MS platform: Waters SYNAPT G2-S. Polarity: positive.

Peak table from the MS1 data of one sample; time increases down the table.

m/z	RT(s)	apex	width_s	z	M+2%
357.236	563	6.5e2	20	-	-
449.198	563	6.4e2	76	-	-
359.103	563	6.0e2	48	-	-
591.382	563	5.5e2	37	-	-
343.073	563	5.4e2	25	-	-
443.298	563	5.0e2	25	-	-
413.228	563	4.1e2	25	-	-
149.083	563	4.0e2	165	-	-
707.484	563	4.0e2	33	-	-
429.318	568	1.8e3	15	-	-
343.130	568	1.2e3	28	-	-
473.344	568	8.5e2	15	-	-
533.219	568	4.4e2	65	-	-
100.076	568	3.8e2	61	-	-
245.138	568	3.6e2	33	-	-
172.099	568	3.4e2	50	-	-
362.151	568	3.1e2	57	-	-
373.215	568	3.1e2	28	-	-
242.847	568	2.9e2	61	-	-
286.310	568	2.8e2	37	-	-
497.335	568	2.6e2	28	-	-
355.246	572	9.8e2	40	-	-
705.130	572	9.3e2	45	1	50
321.239	572	8.6e2	28	-	-
220.111	572	7.6e2	69	-	-
226.159	572	6.8e2	100	-	-
300.788	572	6.4e2	56	-	-
377.263	572	5.9e2	17	-	-
684.201	572	5.9e2	24	1	-
284.813	572	5.3e2	65	-	-
303.104	572	4.6e2	129	-	-
621.269	572	4.6e2	25	-	-
429.203	572	4.5e2	15	-	-
401.146	572	4.4e2	61	-	-
114.091	572	4.3e2	56	-	-
304.300	572	4.2e2	133	-	-
391.281	572	3.8e2	28	-	-
665.518	572	3.6e2	33	-	-
258.821	572	3.2e2	72	-	-
389.205	575	1.8e3	20	-	-
166.084	575	1.6e3	104	-	-
351.250	575	1.4e3	23	-	-
114.066	575	1.3e3	129	-	-
261.110	575	1.3e3	132	-	-
236.167	575	1.1e3	45	-	-
319.260	575	1.1e3	20	-	-
445.168	575	7.0e2	35	-	-
467.297	575	6.4e2	17	-	-
407.274	575	6.0e2	20	-	-
333.152	575	5.7e2	73	-	-
152.022	575	5.5e2	52	-	-
136.048	575	4.6e2	104	-	-
609.358	575	4.2e2	20	-	-
509.198	575	4.0e2	45	-	-
547.357	575	3.9e2	20	-	-
124.076	575	3.6e2	53	-	-
174.081	575	3.5e2	88	-	-
200.184	575	3.1e2	40	-	-
191.130	575	2.7e2	28	-	-
347.127	575	2.4e2	40	-	-
171.149	580	2.2e3	245	-	-
301.075	580	1.6e3	160	1	-
360.243	580	1.3e3	92	-	-
339.248	580	1.3e3	20	-	-
185.115	580	1.3e3	40	-	-
427.244	580	1.2e3	15	-	-
138.055	580	8.5e2	60	-	-
232.811	580	8.5e2	48	-	-
241.179	580	8.2e2	28	-	-
443.219	580	8.0e2	15	-	-
207.110	580	8.0e2	104	-	-
301.159	580	5.3e2	37	-	-
216.923	580	4.5e2	40	-	-
151.087	580	4.2e2	41	-	-
362.762	580	3.9e2	48	-	-
403.246	580	3.6e2	28	-	-
104.070	580	3.5e2	112	-	-
120.081	580	2.6e2	60	-	-
187.146	580	2.5e2	37	-	-
216.837	583	1.6e3	73	-	-
429.261	583	1.1e3	17	-	-
243.120	583	8.5e2	104	-	-
352.807	583	7.6e2	65	-	-
284.825	583	6.5e2	45	-	-
316.762	583	4.2e2	61	-	-
793.559	583	4.2e2	16	-	-
335.253	583	4.2e2	21	-	-
320.863	583	4.1e2	60	-	-
369.260	583	3.8e2	37	-	-
572.735	583	3.5e2	28	-	-
154.097	583	3.2e2	28	-	-
473.339	583	2.5e2	25	-	-
225.110	583	2.4e2	48	-	-
126.079	583	2.1e2	52	-	-
184.889	588	2.1e3	76	1	-
279.093	588	1.8e3	243	-	-
427.303	588	1.0e3	21	-	-
332.329	588	7.8e2	68	-	-
132.077	588	7.8e2	60	-	-
471.329	588	5.0e2	36	-	-
